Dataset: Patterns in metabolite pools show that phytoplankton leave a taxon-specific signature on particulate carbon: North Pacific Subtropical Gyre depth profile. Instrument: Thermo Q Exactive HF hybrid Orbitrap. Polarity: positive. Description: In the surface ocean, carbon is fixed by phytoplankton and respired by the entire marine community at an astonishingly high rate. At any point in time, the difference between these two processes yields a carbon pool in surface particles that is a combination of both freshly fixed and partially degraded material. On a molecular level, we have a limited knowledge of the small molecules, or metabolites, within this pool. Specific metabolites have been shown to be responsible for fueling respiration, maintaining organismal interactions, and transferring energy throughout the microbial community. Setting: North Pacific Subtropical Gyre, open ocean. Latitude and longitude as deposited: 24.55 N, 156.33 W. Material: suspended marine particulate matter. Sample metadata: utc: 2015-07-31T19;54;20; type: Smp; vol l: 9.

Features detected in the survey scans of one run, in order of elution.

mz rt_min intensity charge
141.047 8.51 1.7e5 -
195.123 8.51 1.4e5 -
316.248 8.51 7.4e4 -
173.030 8.53 1.4e5 -
528.375 8.53 4.2e4 -
351.217 8.53 4.2e4 -
95.050 8.53 2.5e5 -
172.170 8.53 1.6e5 1
274.090 8.54 5.3e4 -
276.015 8.55 4.6e4 -
440.286 8.55 1.7e5 1
141.047 8.55 1.3e5 -
269.211 8.56 5.0e4 -
349.195 8.57 8.5e4 1
95.050 8.58 2.8e5 -
188.564 8.58 1.8e5 -
199.169 8.58 1.0e5 1
111.117 8.58 4.5e4 -
371.185 8.58 4.1e4 -
94.546 8.59 9.5e4 -
372.275 8.59 4.3e4 -
328.212 8.59 4.3e4 -
284.041 8.60 5.7e4 -
343.227 8.61 1.3e5 1
356.243 8.61 2.6e5 1
195.123 8.61 1.3e5 -
333.167 8.61 8.9e4 1
396.275 8.61 7.1e4 1
209.117 8.61 5.1e4 -
237.112 8.61 4.5e4 -
216.096 8.62 1.1e5 -
599.305 8.62 9.2e4 1
317.196 8.62 8.1e4 -
593.296 8.62 7.6e4 1
255.123 8.62 5.3e4 -
615.278 8.62 5.0e4 1
610.323 8.62 4.8e4 1
203.605 8.62 8.7e4 -
245.175 8.62 4.4e4 -
365.175 8.62 4.3e4 -
381.147 8.62 4.0e4 -
111.021 8.63 3.5e5 -
271.003 8.63 4.6e4 -
406.223 8.64 5.4e4 -
378.191 8.64 4.3e4 -
343.154 8.65 4.8e4 -
141.047 8.65 1.2e5 -
94.546 8.65 8.5e4 -
347.186 8.65 4.7e4 -
127.039 8.66 1.8e5 -
195.123 8.66 1.4e5 -
111.044 8.66 5.3e4 -
357.169 8.66 4.1e4 -
331.248 8.66 4.0e4 -
435.238 8.67 4.6e4 -
95.050 8.68 2.0e5 -
343.296 8.68 1.5e5 1
201.589 8.69 1.6e5 2
351.217 8.69 1.3e5 1
94.546 8.69 8.9e4 -
433.223 8.69 5.6e4 -
333.206 8.69 4.2e4 -
291.123 8.69 4.0e4 -
396.275 8.69 7.0e4 1
181.122 8.69 4.6e4 -
123.046 8.71 2.0e5 -
111.021 8.72 3.6e5 -
601.263 8.72 5.2e4 -
277.180 8.72 4.7e4 -
195.123 8.72 1.2e5 -
95.050 8.74 2.0e5 1
216.095 8.74 5.0e4 -
141.047 8.74 1.2e5 -
131.035 8.74 9.2e4 -
156.991 8.76 1.6e5 -
432.239 8.76 7.3e4 1
387.180 8.76 4.9e4 -
404.207 8.76 3.9e4 -
195.123 8.77 1.2e5 -
94.546 8.77 9.1e4 -
167.070 8.78 5.5e4 -
216.096 8.78 5.2e4 -
195.102 8.79 1.7e5 1
396.275 8.79 7.5e4 1
351.217 8.79 6.2e4 -
368.243 8.79 6.0e4 1
345.170 8.79 5.0e4 -
333.206 8.79 4.8e4 -
188.564 8.82 1.2e5 -
131.035 8.83 1.1e5 -
127.039 8.84 3.4e5 -
141.047 8.84 2.8e5 -
95.050 8.84 2.6e5 1
195.123 8.84 1.8e5 -
111.044 8.84 1.0e5 -
126.055 8.84 5.9e4 -
127.050 8.84 5.6e4 -
145.050 8.84 4.0e4 -
112.051 8.84 3.9e4 -
94.546 8.85 9.6e4 -
